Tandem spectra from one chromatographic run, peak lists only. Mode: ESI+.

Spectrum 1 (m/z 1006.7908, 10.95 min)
      m/z intensity
 579.5320        20
 580.5397         4
 871.7847         9
 872.7733        11
 872.8104         3
 947.7597       100
 948.7798         7
 965.7160         6
 965.7519         5
1006.7833        27

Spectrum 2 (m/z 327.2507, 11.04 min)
      m/z intensity
  57.0722        11
  77.0383         3
  88.1126         2
 127.1147        18
 152.0624         3
 197.0386         2
 206.9976         2
 215.0267         1
 215.0681         3
 223.0103         2
 224.9324         2
 224.9775        37
 233.0392         2
 251.9553         2
 266.9878        62
 267.0236         3
 310.2082         4
 327.2531       100

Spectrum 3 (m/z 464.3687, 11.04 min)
      m/z intensity
  71.0864         6
  74.0979        59
  88.1171        17
 149.0203        21
 149.0423         7
 171.1411        10
 341.0176        32
 429.0984         4
 435.3453         4
 464.3705       100

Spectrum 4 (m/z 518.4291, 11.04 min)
      m/z intensity
  57.0714         6
 127.1115         5
 128.1176         8
 155.1541         4
 293.0880         4
 327.2515        31
 328.2571        39
 329.2613        41
 336.9018         2
 355.2874        30
 356.2889        57
 356.3229         2
 357.2307        13
 357.2906       100
 357.3253         2
 357.6749         5
 399.2814         5
 421.3561         6
 421.3759         3
 438.3755        12
 483.3686         5
 518.4344        71

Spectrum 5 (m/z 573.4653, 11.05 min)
      m/z intensity
  57.0712         4
  59.0629         8
 102.1283         7
 103.1344         5
 127.1113         4
 155.1400         7
 156.1455         5
 252.9813         2
 355.2810        10
 356.2871        27
 356.3091         3
 383.3163        44
 384.3203       100
 411.3541        19
 412.3523        45
 415.2658         9
 440.3839         5
 556.3347         8
 563.3005         4

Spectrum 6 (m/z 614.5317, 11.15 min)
      m/z intensity
  88.1131        71
 100.1139         2
 102.1277         3
 116.1407         3
 252.9899         4
 267.0010         7
 271.2701         2
 281.0128        21
 282.9907         2
 295.0265         3
 295.0384         3
 299.0237        11
 309.0420         7
 309.0762         2
 313.2699         7
 327.0589         3
 327.2620         3
 341.3076        11
 355.2874         4
 425.3522         3
 425.3708         3
 439.3892         3
 453.3631         2
 453.3846         6
 453.4135         5
 521.2592         2
 549.3232         4
 551.3026         8
 563.3366        29
 579.3751        39
 579.5250        48
 581.1149         3
 597.3627         8
 597.3857        18
 597.4283         6
 614.5318       100

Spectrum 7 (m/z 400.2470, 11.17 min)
      m/z intensity
  88.1133       100
 102.1268         3
 180.9780         2
 229.1865         3
 298.9604         3
 316.9419         3
 321.8921         2
 338.9693         5
 339.9691         8
 339.9873         3
 382.3172         6

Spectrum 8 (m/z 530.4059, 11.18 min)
      m/z intensity
  57.0726         3
  59.0703         7
  81.0762         3
  88.1127        34
 103.1315         4
 116.1436         2
 123.1195         3
 127.1163        16
 141.0891         4
 141.1352         5
 155.1389         4
 155.1465         2
 169.1608         4
 201.1565         4
 327.2523        49
 341.2301        46
 341.2681        35
 355.2834       100
 369.2604        67
 369.2965        80
 369.3213        18
 383.3079         3
 390.9743         8
 414.2788         4
 453.3867         9
 469.9709         4
 495.4450        11
 513.3389         2
 530.4088        91

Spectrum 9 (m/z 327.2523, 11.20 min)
      m/z intensity
  57.0735        11
  88.1128         1
  98.9850         4
 117.0898         2
 127.1101        11
 152.0697         3
 153.0721         3
 207.9850         2
 215.0277         3
 215.0695         3
 224.9795        42
 226.0158         2
 233.0525         2
 251.0012         3
 251.0493         2
 266.9875        47
 327.2523       100

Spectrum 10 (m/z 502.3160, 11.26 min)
      m/z intensity
  57.0725         3
  88.1131        49
  89.0665         2
  95.0854         3
 112.1065         2
 123.0824         3
 127.1135         7
 141.0895         3
 155.1460         2
 229.1763         5
 291.2244         5
 313.2022         7
 313.2364        16
 313.2688         8
 327.2513        50
 341.2299        64
 341.2701        46
 347.1715         4
 355.2914        19
 382.2668        15
 441.8869         6
 442.0901         4
 467.2851         4
 467.4014        14
 467.4416         4
 485.2963         3
 485.3258         4
 502.3157       100

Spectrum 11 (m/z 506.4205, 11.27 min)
      m/z intensity
  88.1126        13
 102.1284         3
 116.1430       100

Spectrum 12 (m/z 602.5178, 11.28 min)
      m/z intensity
  88.1131        60
 102.1268         4
 103.1336         2
 212.1217         2
 212.1768         2
 217.1253         2
 327.2599         3
 328.2580         1
 384.3239         6
 385.3234         3
 441.3222         4
 441.3915         8
 483.3464         2
 483.3752         2
 579.2699         3
 585.3201         2
 602.5159       100

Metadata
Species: Homo sapiens
This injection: method: positive mode; clinical group: retinal detachment; material: vitreous body
Data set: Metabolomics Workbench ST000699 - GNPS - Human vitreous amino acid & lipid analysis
